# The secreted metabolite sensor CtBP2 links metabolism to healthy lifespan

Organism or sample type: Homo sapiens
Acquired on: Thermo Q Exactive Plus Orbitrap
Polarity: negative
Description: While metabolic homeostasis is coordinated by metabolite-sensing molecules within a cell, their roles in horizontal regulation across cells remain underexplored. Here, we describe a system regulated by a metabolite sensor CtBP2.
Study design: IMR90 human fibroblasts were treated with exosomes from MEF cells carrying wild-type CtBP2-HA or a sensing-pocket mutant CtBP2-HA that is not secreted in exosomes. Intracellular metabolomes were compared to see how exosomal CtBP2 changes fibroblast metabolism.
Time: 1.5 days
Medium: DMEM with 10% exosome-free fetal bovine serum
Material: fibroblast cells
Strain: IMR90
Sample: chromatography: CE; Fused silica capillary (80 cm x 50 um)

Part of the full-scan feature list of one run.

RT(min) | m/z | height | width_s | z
14.85 | 852.283 | 6.2e3 | 4 | -
14.87 | 76.970 | 1.4e4 | 5 | -
14.88 | 337.928 | 6.9e3 | 9 | -
14.89 | 578.887 | 1.1e4 | 8 | -
14.90 | 288.940 | 2.6e4 | 9 | 1
14.90 | 248.957 | 1.4e4 | 7 | -
14.91 | 498.921 | 1.1e4 | 7 | -
14.93 | 168.991 | 1.2e4 | 8 | -
14.93 | 418.955 | 8.4e3 | 10 | -
14.94 | 108.996 | 3.7e4 | 7 | -
14.94 | 338.988 | 2.0e4 | 8 | 1
14.94 | 207.012 | 5.0e3 | 11 | -
14.94 | 75.561 | 2.1e4 | 8 | -
14.94 | 146.046 | 8.4e3 | 3 | -
14.94 | 208.974 | 6.8e3 | 7 | -
14.96 | 181.072 | 1.4e5 | 3 | 1
14.96 | 279.048 | 5.0e4 | 3 | 1
14.96 | 241.093 | 4.0e4 | 3 | 1
14.96 | 377.025 | 2.6e4 | 3 | -
14.96 | 76.970 | 1.7e4 | 4 | -
14.97 | 436.965 | 4.8e3 | 8 | -
15.01 | 147.030 | 3.0e4 | 2 | -
15.01 | 680.062 | 5.0e3 | 8 | -
15.04 | 555.994 | 4.8e3 | 7 | -
15.06 | 147.030 | 7.8e4 | 3 | -
15.06 | 94.981 | 4.7e4 | 7 | -
15.07 | 181.072 | 3.4e4 | 8 | -
15.07 | 342.983 | 7.2e3 | 7 | -
15.07 | 129.019 | 5.4e3 | 10 | -
15.08 | 108.996 | 3.5e4 | 4 | -
15.08 | 245.007 | 1.3e4 | 7 | -
15.08 | 148.033 | 5.1e3 | 5 | 1
15.13 | 108.996 | 3.8e4 | 3 | 1
15.13 | 76.970 | 2.1e4 | 11 | -
15.14 | 680.066 | 5.4e3 | 15 | -
15.15 | 108.996 | 4.0e4 | 3 | 1
15.19 | 94.981 | 5.2e4 | 10 | -
15.20 | 76.970 | 1.8e4 | 6 | -
15.20 | 108.996 | 4.0e4 | 7 | -
15.22 | 555.994 | 5.8e3 | 18 | -
15.24 | 96.960 | 8.7e3 | 5 | -
15.26 | 73.029 | 1.4e4 | 39 | -
15.26 | 181.072 | 3.0e4 | 15 | -
15.26 | 76.970 | 1.9e4 | 2 | -
15.26 | 98.974 | 1.0e4 | 27 | -
15.28 | 75.562 | 2.0e4 | 5 | -
15.29 | 158.484 | 1.0e4 | 2 | -
15.31 | 96.960 | 8.6e3 | 3 | -
15.32 | 108.996 | 4.2e4 | 6 | -
15.33 | 158.484 | 3.6e4 | 3 | -
15.33 | 76.970 | 1.7e4 | 5 | -
15.34 | 96.968 | 6.8e3 | 5 | -
15.34 | 417.947 | 4.9e3 | 6 | -
15.35 | 317.974 | 8.6e4 | 7 | 1
15.35 | 237.010 | 1.9e4 | 7 | 1
15.38 | 158.484 | 4.7e4 | 5 | 2
15.38 | 415.951 | 4.3e4 | 7 | 1
15.38 | 513.928 | 1.1e4 | 7 | 1
15.39 | 76.970 | 1.9e4 | 3 | -
15.39 | 168.991 | 1.9e4 | 2 | -
15.39 | 279.048 | 1.0e4 | 53 | -
15.39 | 80.963 | 5.7e3 | 8 | -
15.39 | 159.481 | 4.8e3 | 6 | -
15.43 | 108.996 | 3.8e4 | 3 | -
15.43 | 76.970 | 2.0e4 | 3 | -
15.43 | 166.066 | 5.4e3 | 37 | -
15.44 | 94.981 | 5.1e4 | 4 | -
15.44 | 181.072 | 3.2e4 | 3 | -
15.44 | 75.562 | 2.2e4 | 10 | -
15.45 | 495.182 | 9.5e3 | 10 | 1
15.46 | 481.166 | 9.0e3 | 9 | 1
15.46 | 560.898 | 7.0e3 | 8 | -
15.46 | 509.197 | 5.6e3 | 9 | -
15.46 | 150.980 | 5.0e3 | 3 | -
15.47 | 364.944 | 5.5e4 | 9 | -
15.47 | 108.996 | 4.0e4 | 7 | -
15.47 | 76.970 | 1.7e4 | 3 | -
15.48 | 168.991 | 1.4e5 | 7 | 1
15.48 | 266.967 | 5.6e4 | 9 | -
15.49 | 94.981 | 5.0e4 | 3 | -
15.49 | 508.986 | 7.0e3 | 5 | -
15.50 | 338.988 | 7.9e4 | 6 | 1
15.50 | 181.072 | 2.8e4 | 3 | -
15.50 | 462.921 | 1.5e4 | 9 | -
15.51 | 436.965 | 2.3e4 | 6 | 1
15.51 | 76.970 | 1.8e4 | 3 | -
15.53 | 194.988 | 6.9e3 | 250 | -
15.54 | 181.072 | 2.7e4 | 15 | -
15.55 | 108.996 | 3.6e4 | 4 | -
15.56 | 555.994 | 5.9e3 | 6 | -
15.57 | 76.970 | 1.9e4 | 2 | -
15.57 | 96.960 | 7.1e3 | 4 | -
15.58 | 94.981 | 5.2e4 | 10 | -
15.58 | 80.963 | 6.0e3 | 34 | -
15.64 | 176.936 | 4.4e4 | 11 | -
15.64 | 98.974 | 8.3e3 | 5 | -
15.64 | 432.856 | 1.2e4 | 122 | 1
15.69 | 409.145 | 4.9e3 | 76 | -
15.71 | 98.974 | 7.5e3 | 2 | -
15.71 | 78.958 | 5.0e3 | 8 | -
15.73 | 75.562 | 2.1e4 | 21 | -
15.77 | 94.981 | 5.7e4 | 10 | -
15.77 | 108.996 | 4.1e4 | 14 | -
15.77 | 96.960 | 9.9e3 | 8 | -
15.80 | 176.936 | 4.7e4 | 8 | -
15.80 | 98.974 | 9.3e3 | 20 | -
15.82 | 158.925 | 1.3e4 | 13 | -
15.86 | 75.562 | 1.9e4 | 3 | -
15.87 | 94.981 | 5.4e4 | 6 | -
15.87 | 76.970 | 2.0e4 | 10 | -
15.90 | 76.970 | 2.0e4 | 2 | -
15.91 | 154.947 | 4.9e3 | 36 | -
15.95 | 94.981 | 5.3e4 | 4 | -
15.97 | 75.562 | 1.9e4 | 7 | -
15.98 | 608.835 | 6.9e3 | 87 | -
15.99 | 555.994 | 5.3e3 | 13 | -
16.02 | 94.981 | 5.3e4 | 6 | -
16.02 | 108.996 | 4.1e4 | 7 | -
16.02 | 184.985 | 5.3e3 | 3 | -
16.04 | 80.963 | 6.0e3 | 16 | -
16.08 | 96.968 | 7.6e3 | 7 | -
16.09 | 76.970 | 2.1e4 | 10 | -
16.09 | 148.964 | 5.1e3 | 8 | -
16.09 | 166.975 | 3.7e4 | 5 | 1
16.09 | 75.562 | 2.1e4 | 8 | -
16.10 | 362.929 | 9.6e4 | 9 | 1
16.10 | 460.905 | 2.0e4 | 9 | -
16.10 | 558.882 | 9.4e3 | 9 | -
16.11 | 264.952 | 2.2e5 | 9 | 1
16.11 | 94.981 | 5.6e4 | 6 | -
16.11 | 176.936 | 4.7e4 | 8 | -
16.11 | 184.985 | 2.8e4 | 8 | -
16.12 | 108.996 | 3.9e4 | 5 | -
16.12 | 98.974 | 1.0e4 | 4 | -
16.12 | 136.964 | 8.0e3 | 8 | -
16.15 | 158.925 | 1.4e4 | 20 | -
16.19 | 76.970 | 1.9e4 | 4 | -
16.21 | 155.002 | 1.5e4 | 156 | -
16.22 | 75.562 | 2.0e4 | 6 | -
16.23 | 108.996 | 4.3e4 | 6 | -
16.26 | 94.981 | 5.0e4 | 5 | -
16.26 | 108.996 | 3.7e4 | 2 | -
16.28 | 96.960 | 8.9e3 | 8 | -
16.32 | 108.996 | 4.1e4 | 2 | -
16.33 | 96.960 | 7.4e3 | 3 | -
16.35 | 76.970 | 1.9e4 | 3 | -
16.35 | 108.996 | 4.0e4 | 5 | 1
16.36 | 75.562 | 1.9e4 | 10 | -
16.36 | 158.925 | 1.2e4 | 4 | -
16.37 | 334.879 | 1.9e4 | 121 | 1
16.38 | 96.960 | 9.1e3 | 6 | -
16.41 | 94.981 | 5.3e4 | 9 | -
16.41 | 176.936 | 4.8e4 | 15 | -
16.41 | 76.970 | 1.9e4 | 5 | -
16.42 | 108.996 | 3.7e4 | 3 | -
16.44 | 555.994 | 5.0e3 | 14 | -
16.45 | 94.981 | 5.0e4 | 3 | -
16.47 | 282.962 | 6.8e3 | 6 | -
16.47 | 380.939 | 6.5e3 | 6 | -
16.48 | 184.985 | 8.4e3 | 8 | -
16.50 | 94.981 | 5.1e4 | 5 | -
16.50 | 76.970 | 2.0e4 | 5 | -
16.54 | 108.996 | 4.0e4 | 9 | -
16.55 | 98.974 | 8.3e3 | 20 | -
16.61 | 76.970 | 2.2e4 | 4 | -
16.61 | 158.925 | 1.3e4 | 37 | -
16.63 | 108.996 | 4.1e4 | 9 | -
16.63 | 80.963 | 6.2e3 | 9 | -
16.65 | 76.970 | 2.0e4 | 2 | -
16.66 | 73.029 | 1.4e4 | 80 | -
16.66 | 94.981 | 5.1e4 | 3 | -
16.71 | 76.970 | 2.2e4 | 5 | -
16.72 | 108.996 | 4.1e4 | 6 | -
16.77 | 176.936 | 4.9e4 | 12 | -
16.79 | 98.974 | 8.6e3 | 3 | -
16.80 | 184.985 | 4.0e4 | 6 | 1
16.80 | 76.970 | 1.9e4 | 5 | -
16.80 | 370.978 | 7.2e3 | 6 | -
16.81 | 282.962 | 2.5e4 | 8 | 1
16.81 | 105.019 | 6.6e3 | 8 | -
16.82 | 380.939 | 2.2e4 | 9 | -
16.85 | 478.916 | 7.3e3 | 9 | -
16.86 | 555.993 | 5.4e3 | 3 | -
16.87 | 108.996 | 4.1e4 | 6 | -
16.88 | 176.936 | 4.8e4 | 13 | -
16.88 | 76.970 | 1.9e4 | 5 | -
16.92 | 80.963 | 7.0e3 | 62 | -
16.96 | 75.562 | 2.3e4 | 38 | -
16.99 | 76.970 | 2.0e4 | 4 | -
17.02 | 108.996 | 3.9e4 | 3 | -
17.04 | 76.970 | 2.0e4 | 4 | -
17.07 | 176.936 | 4.6e4 | 6 | -
17.10 | 108.996 | 4.0e4 | 8 | -
17.10 | 98.974 | 1.0e4 | 19 | -
17.11 | 75.562 | 2.0e4 | 7 | -
17.11 | 73.029 | 1.4e4 | 21 | -
17.11 | 158.925 | 1.4e4 | 12 | -
17.12 | 108.996 | 4.2e4 | 5 | -
17.16 | 98.974 | 9.7e3 | 17 | -
17.26 | 76.970 | 2.2e4 | 3 | -
17.26 | 96.968 | 7.9e3 | 9 | -
17.27 | 108.996 | 4.0e4 | 8 | -
17.27 | 572.789 | 5.1e3 | 13 | -
17.29 | 96.960 | 8.1e3 | 3 | -
17.32 | 174.947 | 4.4e4 | 3 | -
17.32 | 158.925 | 1.2e4 | 17 | -
17.33 | 155.002 | 1.5e4 | 117 | -
17.34 | 94.981 | 5.7e4 | 17 | -
17.37 | 75.562 | 2.0e4 | 3 | -
17.39 | 512.822 | 3.0e4 | 255 | -
17.40 | 176.936 | 5.1e4 | 9 | -
17.43 | 76.970 | 2.1e4 | 19 | -
17.45 | 96.960 | 8.5e3 | 3 | -
17.45 | 254.913 | 7.0e3 | 90 | -
17.46 | 108.996 | 4.3e4 | 11 | -
17.52 | 75.562 | 2.1e4 | 5 | -
17.52 | 158.925 | 1.3e4 | 7 | -
17.54 | 377.025 | 2.0e5 | 2 | -
17.54 | 141.017 | 2.2e4 | 133 | -
17.54 | 158.925 | 1.3e4 | 4 | -
17.54 | 683.009 | 7.3e3 | 3 | 1
17.54 | 223.082 | 6.1e3 | 3 | -
17.54 | 96.972 | 6.0e3 | 5 | -
17.54 | 89.024 | 5.3e3 | 2 | -
17.56 | 144.992 | 4.9e3 | 76 | -
17.59 | 176.936 | 4.3e4 | 7 | -
17.63 | 158.925 | 1.3e4 | 5 | -
17.63 | 432.856 | 8.9e3 | 18 | -
17.63 | 96.968 | 6.5e3 | 6 | -
17.65 | 76.970 | 2.2e4 | 5 | -
17.66 | 117.019 | 6.0e4 | 3 | -
17.67 | 73.029 | 1.7e4 | 17 | -
17.67 | 205.035 | 7.6e3 | 7 | -
17.69 | 117.019 | 5.9e4 | 6 | -
17.70 | 158.925 | 1.2e4 | 12 | -
17.71 | 76.970 | 2.0e4 | 6 | -
17.72 | 117.019 | 4.0e4 | 3 | -
17.72 | 98.974 | 1.0e4 | 23 | -
17.73 | 166.975 | 2.0e4 | 5 | -
17.73 | 362.928 | 1.6e4 | 7 | -
17.76 | 176.936 | 4.8e4 | 10 | -
17.76 | 75.562 | 2.1e4 | 9 | -
17.76 | 264.952 | 1.4e4 | 7 | 1
17.76 | 248.023 | 8.8e3 | 14 | 1
17.77 | 101.024 | 6.8e3 | 5 | -
17.78 | 76.970 | 2.0e4 | 2 | -
17.79 | 108.996 | 3.8e4 | 4 | -
17.79 | 80.963 | 5.0e3 | 3 | -
17.80 | 145.014 | 4.3e4 | 3 | -
17.81 | 133.014 | 1.9e5 | 2 | -
17.81 | 115.004 | 9.8e3 | 2 | -
17.82 | 94.981 | 5.5e4 | 19 | -
17.82 | 176.936 | 4.3e4 | 5 | -
17.83 | 108.996 | 4.1e4 | 6 | -
17.83 | 76.970 | 1.8e4 | 5 | -
17.85 | 101.024 | 2.0e4 | 5 | -
17.85 | 242.991 | 1.6e4 | 14 | -
17.85 | 98.974 | 8.2e3 | 8 | -
17.86 | 145.014 | 8.8e4 | 9 | -
17.86 | 80.963 | 7.1e3 | 12 | -
17.88 | 115.004 | 4.7e4 | 4 | -
17.88 | 340.968 | 5.1e3 | 14 | -
17.88 | 101.024 | 1.8e4 | 2 | -
17.89 | 267.036 | 9.6e3 | 8 | -
17.89 | 146.017 | 5.8e3 | 12 | -
17.91 | 230.991 | 1.1e5 | 10 | 1
17.91 | 115.004 | 5.7e4 | 4 | 1
17.91 | 101.024 | 1.7e4 | 5 | 1
17.91 | 365.012 | 1.3e4 | 10 | -
17.91 | 89.024 | 1.1e4 | 10 | -
17.91 | 274.025 | 1.0e4 | 8 | 1
17.92 | 275.021 | 3.6e4 | 9 | 1
17.92 | 328.968 | 2.3e4 | 10 | -
17.92 | 75.561 | 1.9e4 | 4 | -
17.93 | 176.936 | 3.7e4 | 3 | -
17.93 | 108.996 | 3.5e4 | 2 | -
17.93 | 76.970 | 1.7e4 | 5 | -
17.94 | 134.017 | 5.6e4 | 5 | -
17.96 | 133.017 | 7.7e3 | 6 | -
17.97 | 76.970 | 1.8e4 | 4 | -
17.98 | 176.936 | 4.2e4 | 2 | -
18.00 | 94.981 | 5.3e4 | 23 | -
18.00 | 158.925 | 1.1e4 | 10 | -
18.01 | 73.029 | 1.3e4 | 21 | -
18.01 | 101.024 | 1.2e4 | 4 | -
18.02 | 76.970 | 1.7e4 | 2 | -
18.03 | 158.925 | 1.1e4 | 6 | -
18.07 | 76.970 | 2.0e4 | 13 | -
18.07 | 176.936 | 4.9e4 | 9 | -
18.07 | 98.974 | 1.0e4 | 9 | -
18.10 | 414.845 | 8.9e3 | 52 | -
18.13 | 158.925 | 1.2e4 | 3 | -
18.14 | 108.996 | 4.3e4 | 7 | -
18.20 | 158.925 | 1.3e4 | 7 | -
18.25 | 75.562 | 2.4e4 | 22 | -
18.25 | 98.974 | 9.0e3 | 8 | -
18.25 | 494.969 | 6.1e3 | 3 | -
18.26 | 176.936 | 4.9e4 | 7 | -
18.26 | 94.981 | 5.7e4 | 4 | -
18.28 | 76.970 | 2.2e4 | 9 | -
18.29 | 432.856 | 1.1e4 | 52 | -
18.31 | 96.960 | 8.9e3 | 9 | -
18.33 | 108.996 | 3.9e4 | 4 | -
18.33 | 352.890 | 5.8e3 | 50 | -
18.35 | 176.936 | 4.6e4 | 6 | -
18.36 | 108.996 | 3.9e4 | 8 | -
18.36 | 75.562 | 2.0e4 | 4 | -
18.37 | 334.879 | 1.9e4 | 52 | -
18.39 | 94.981 | 5.5e4 | 9 | -
18.40 | 98.974 | 9.1e3 | 17 | -
18.42 | 76.970 | 2.0e4 | 3 | -
18.42 | 96.971 | 7.3e3 | 3 | -
18.46 | 94.981 | 5.0e4 | 3 | -
18.49 | 75.562 | 1.9e4 | 6 | -
18.50 | 108.996 | 3.9e4 | 6 | -
18.52 | 94.981 | 5.0e4 | 3 | -
18.53 | 236.903 | 1.3e4 | 53 | -
18.53 | 158.925 | 1.2e4 | 6 | -
18.55 | 176.936 | 4.8e4 | 12 | -
18.56 | 76.970 | 2.1e4 | 3 | -
18.57 | 94.981 | 6.0e4 | 18 | -
18.57 | 158.925 | 1.1e4 | 3 | -
18.58 | 98.974 | 8.5e3 | 9 | -
18.58 | 75.562 | 2.1e4 | 8 | -
18.59 | 80.963 | 7.9e3 | 53 | -
18.61 | 96.960 | 9.4e3 | 4 | -
18.63 | 176.936 | 4.8e4 | 18 | -
18.63 | 108.996 | 3.9e4 | 6 | -
18.67 | 76.970 | 2.0e4 | 10 | -
18.67 | 155.002 | 1.3e4 | 3 | -
18.69 | 904.731 | 5.1e3 | 41 | -
18.70 | 75.562 | 2.1e4 | 5 | -
18.71 | 512.822 | 2.9e4 | 54 | -
18.71 | 98.974 | 1.1e4 | 21 | -
18.73 | 158.925 | 1.3e4 | 6 | -
18.77 | 96.960 | 8.2e3 | 6 | -
18.78 | 75.562 | 2.0e4 | 4 | -
18.79 | 76.970 | 1.8e4 | 4 | -
18.79 | 254.913 | 6.4e3 | 51 | -
18.81 | 159.527 | 2.1e4 | 3 | -
18.83 | 555.994 | 5.4e3 | 11 | -
18.86 | 75.562 | 2.0e4 | 5 | -
18.88 | 108.996 | 4.3e4 | 4 | -
18.90 | 111.009 | 6.6e3 | 4 | -
18.90 | 160.029 | 2.7e4 | 4 | 2
18.92 | 418.039 | 2.3e5 | 11 | -
18.92 | 613.993 | 5.4e4 | 13 | 1
18.92 | 711.969 | 1.9e4 | 11 | 1
18.92 | 284.041 | 1.1e4 | 9 | -
18.92 | 196.061 | 6.3e3 | 10 | 1
18.92 | 342.044 | 5.4e3 | 10 | -
18.93 | 159.527 | 2.4e5 | 8 | 2
18.93 | 302.052 | 1.8e5 | 10 | 1
18.93 | 516.016 | 6.4e4 | 12 | 1
18.93 | 240.051 | 5.7e4 | 10 | 1
18.93 | 216.051 | 3.1e4 | 9 | 1
18.93 | 110.025 | 2.6e4 | 8 | 1
18.93 | 739.108 | 1.7e4 | 8 | 1
18.93 | 172.061 | 1.4e4 | 9 | -
18.93 | 322.066 | 1.2e4 | 10 | 1
18.93 | 641.131 | 1.2e4 | 8 | 1
18.93 | 494.969 | 6.8e3 | 3 | -
18.93 | 544.966 | 5.8e3 | 2 | -
18.95 | 419.042 | 3.0e4 | 10 | 1
18.95 | 146.046 | 9.3e3 | 9 | -
18.95 | 137.532 | 5.2e3 | 10 | -
18.96 | 321.065 | 7.5e4 | 10 | -
18.96 | 128.527 | 1.1e4 | 10 | -
18.98 | 176.936 | 4.4e4 | 3 | -
18.98 | 96.968 | 8.2e3 | 10 | -
18.98 | 111.009 | 7.8e3 | 7 | -
18.98 | 128.035 | 6.9e3 | 14 | -
19.01 | 76.970 | 2.1e4 | 11 | -
19.04 | 108.996 | 4.3e4 | 5 | -
19.06 | 76.970 | 2.2e4 | 5 | -
19.07 | 98.974 | 9.4e3 | 4 | -
19.10 | 174.947 | 4.4e4 | 3 | -
19.14 | 108.996 | 4.4e4 | 4 | -
19.16 | 176.936 | 4.7e4 | 8 | -
19.16 | 98.974 | 8.5e3 | 6 | -
19.16 | 76.970 | 2.0e4 | 6 | -
19.18 | 409.145 | 5.1e3 | 54 | -
19.22 | 75.562 | 2.2e4 | 13 | -
19.22 | 158.925 | 1.4e4 | 39 | -
19.23 | 76.970 | 1.8e4 | 6 | -
19.23 | 98.974 | 9.6e3 | 4 | -
19.24 | 94.981 | 5.7e4 | 39 | -
19.24 | 108.996 | 4.1e4 | 6 | -
19.24 | 80.963 | 6.9e3 | 5 | -
19.24 | 166.066 | 6.1e3 | 139 | -
19.28 | 155.002 | 1.4e4 | 49 | -
19.31 | 108.996 | 4.3e4 | 11 | -
19.32 | 174.947 | 4.7e4 | 14 | -
19.32 | 154.947 | 4.9e3 | 70 | -
19.33 | 98.974 | 9.1e3 | 5 | -
19.35 | 80.963 | 6.4e3 | 6 | -
19.35 | 75.562 | 2.1e4 | 2 | -
19.41 | 176.936 | 5.0e4 | 15 | -
19.41 | 76.970 | 2.2e4 | 7 | -
19.43 | 176.936 | 4.4e4 | 2 | -
